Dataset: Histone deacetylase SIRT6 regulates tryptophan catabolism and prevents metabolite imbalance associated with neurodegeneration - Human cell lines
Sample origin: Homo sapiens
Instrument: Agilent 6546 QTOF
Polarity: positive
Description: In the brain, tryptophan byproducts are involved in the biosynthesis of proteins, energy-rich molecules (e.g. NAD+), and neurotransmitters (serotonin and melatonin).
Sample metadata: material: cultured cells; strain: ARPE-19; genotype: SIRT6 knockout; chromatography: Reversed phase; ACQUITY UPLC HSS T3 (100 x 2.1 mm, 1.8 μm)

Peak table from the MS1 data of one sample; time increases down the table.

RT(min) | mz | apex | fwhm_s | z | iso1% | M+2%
6.64 | 140.068 | 1.1e5 | 15 | 1 | 6 | -
6.64 | 830.587 | 1.1e5 | 5 | 3 | 127 | -
6.64 | 494.713 | 1.1e5 | 5 | 2 | 59 | -
6.64 | 712.505 | 1.1e5 | 6 | - | - | -
6.64 | 712.076 | 1.1e5 | 6 | - | - | -
6.64 | 988.420 | 7.3e4 | 5 | 1 | 47 | -
6.64 | 712.648 | 7.2e4 | 6 | - | - | -
6.64 | 249.087 | 5.4e4 | 5 | - | - | -
6.64 | 711.932 | 4.9e4 | 5 | - | - | -
6.64 | 830.419 | 4.3e4 | 6 | - | - | -
6.64 | 996.702 | 4.3e4 | 5 | - | - | -
6.64 | 321.987 | 4.2e4 | 18 | 2 | 22 | -
6.64 | 996.903 | 4.0e4 | 6 | - | - | -
6.64 | 712.791 | 3.9e4 | 6 | - | - | -
6.64 | 996.502 | 3.6e4 | 5 | - | - | -
6.64 | 623.442 | 3.5e4 | 5 | - | - | -
6.64 | 623.318 | 3.4e4 | 6 | - | - | -
6.64 | 205.068 | 3.2e4 | 15 | - | - | -
6.64 | 623.568 | 3.0e4 | 5 | - | - | -
6.64 | 997.104 | 2.9e4 | 6 | - | - | -
6.64 | 530.244 | 2.2e4 | 6 | - | - | -
6.64 | 623.192 | 2.1e4 | 6 | 2 | 77 | -
6.64 | 156.042 | 1.9e4 | 14 | - | - | -
6.64 | 997.304 | 1.9e4 | 5 | - | - | -
6.67 | 295.128 | 1.2e5 | 6 | 1 | 17 | -
6.67 | 516.317 | 8.3e4 | 5 | 1 | 31 | -
6.67 | 321.130 | 8.3e4 | 5 | - | - | -
6.67 | 301.474 | 8.2e4 | 18 | - | - | -
6.67 | 258.662 | 6.5e4 | 6 | 2 | 31 | -
6.67 | 261.130 | 3.9e4 | 18 | - | - | -
6.67 | 512.270 | 2.2e4 | 8 | - | - | -
6.67 | 339.663 | 2.1e4 | 5 | - | - | -
6.67 | 277.118 | 1.8e4 | 8 | - | - | -
6.67 | 141.091 | 1.8e4 | 6 | - | - | -
6.67 | 158.117 | 1.8e4 | 6 | - | - | -
6.69 | 430.229 | 8.7e4 | 5 | 2 | 58 | -
6.69 | 248.095 | 4.2e4 | 5 | - | - | -
6.69 | 262.118 | 3.9e4 | 5 | - | - | -
6.69 | 286.139 | 3.9e4 | 6 | - | - | -
6.69 | 118.094 | 3.2e4 | 28 | - | - | -
6.69 | 267.120 | 1.9e4 | 11 | - | - | -
6.69 | 679.921 | 1.8e4 | 5 | - | - | -
6.71 | 61.039 | 5.0e4 | 14 | - | - | -
6.71 | 230.024 | 4.1e4 | 5 | - | - | -
6.71 | 398.223 | 3.6e4 | 6 | 2 | 44 | -
6.71 | 552.230 | 3.5e4 | 5 | - | - | -
6.71 | 174.058 | 3.4e4 | 6 | - | - | -
6.71 | 144.065 | 2.7e4 | 6 | - | - | -
6.71 | 795.438 | 2.6e4 | 6 | 1 | 47 | -
6.71 | 680.652 | 2.6e4 | 5 | - | - | -
6.71 | 150.058 | 1.7e4 | 8 | - | - | -
6.73 | 923.370 | 1.5e5 | 5 | 1 | 44 | -
6.73 | 412.558 | 7.3e4 | 6 | 2 | 31 | -
6.73 | 224.091 | 7.2e4 | 5 | - | - | -
6.73 | 405.569 | 6.3e4 | 16 | 2 | 32 | -
6.73 | 420.544 | 6.3e4 | 6 | 2 | 36 | -
6.73 | 393.585 | 5.4e4 | 5 | - | - | -
6.73 | 830.126 | 5.3e4 | 6 | 1 | 38 | -
6.73 | 703.932 | 5.3e4 | 6 | - | - | -
6.73 | 797.154 | 5.2e4 | 5 | 2 | 87 | -
6.73 | 704.075 | 4.8e4 | 6 | - | - | -
6.73 | 490.760 | 4.4e4 | 5 | - | - | -
6.73 | 704.219 | 4.3e4 | 6 | - | - | -
6.73 | 821.088 | 4.0e4 | 6 | - | - | -
6.73 | 351.189 | 3.8e4 | 5 | - | - | -
6.73 | 404.571 | 3.5e4 | 5 | - | - | -
6.73 | 703.788 | 3.5e4 | 6 | - | - | -
6.73 | 246.073 | 3.3e4 | 5 | - | - | -
6.73 | 820.920 | 3.1e4 | 6 | 3 | 118 | -
6.73 | 824.114 | 3.1e4 | 5 | - | - | -
6.73 | 185.078 | 2.4e4 | 5 | - | - | -
6.73 | 673.538 | 2.3e4 | 5 | - | - | -
6.73 | 680.453 | 1.9e4 | 6 | - | - | -
6.75 | 279.686 | 1.4e5 | 5 | 2 | 44 | -
6.75 | 708.223 | 1.3e5 | 6 | - | - | -
6.75 | 826.093 | 1.2e5 | 6 | 3 | 115 | -
6.75 | 708.653 | 1.2e5 | 6 | - | - | -
6.75 | 826.594 | 1.1e5 | 6 | - | - | -
6.75 | 353.116 | 8.8e4 | 5 | - | - | -
6.75 | 708.796 | 8.2e4 | 6 | - | - | -
6.75 | 825.925 | 5.6e4 | 5 | 1 | 79 | -
6.75 | 708.080 | 5.3e4 | 5 | - | - | -
6.75 | 991.310 | 5.1e4 | 5 | - | - | -
6.75 | 620.072 | 5.0e4 | 5 | - | - | -
6.75 | 619.947 | 4.8e4 | 5 | - | - | -
6.75 | 225.109 | 4.6e4 | 13 | - | - | -
6.75 | 619.821 | 4.5e4 | 5 | 2 | 48 | -
6.75 | 708.939 | 4.3e4 | 5 | - | - | -
6.75 | 991.510 | 4.3e4 | 6 | - | - | -
6.75 | 991.109 | 3.7e4 | 5 | - | - | -
6.75 | 620.197 | 3.6e4 | 5 | - | - | -
6.75 | 991.711 | 3.3e4 | 5 | - | - | -
6.75 | 704.362 | 2.6e4 | 5 | - | - | -
6.75 | 821.421 | 2.6e4 | 5 | - | - | -
6.75 | 616.067 | 2.3e4 | 5 | - | - | -
6.77 | 286.176 | 4.9e4 | 8 | - | - | -
6.77 | 363.624 | 2.3e4 | 4 | - | - | -
6.79 | 821.955 | 1.4e5 | 5 | - | - | -
6.79 | 822.528 | 1.4e5 | 5 | - | - | -
6.79 | 958.613 | 5.9e4 | 5 | - | - | -
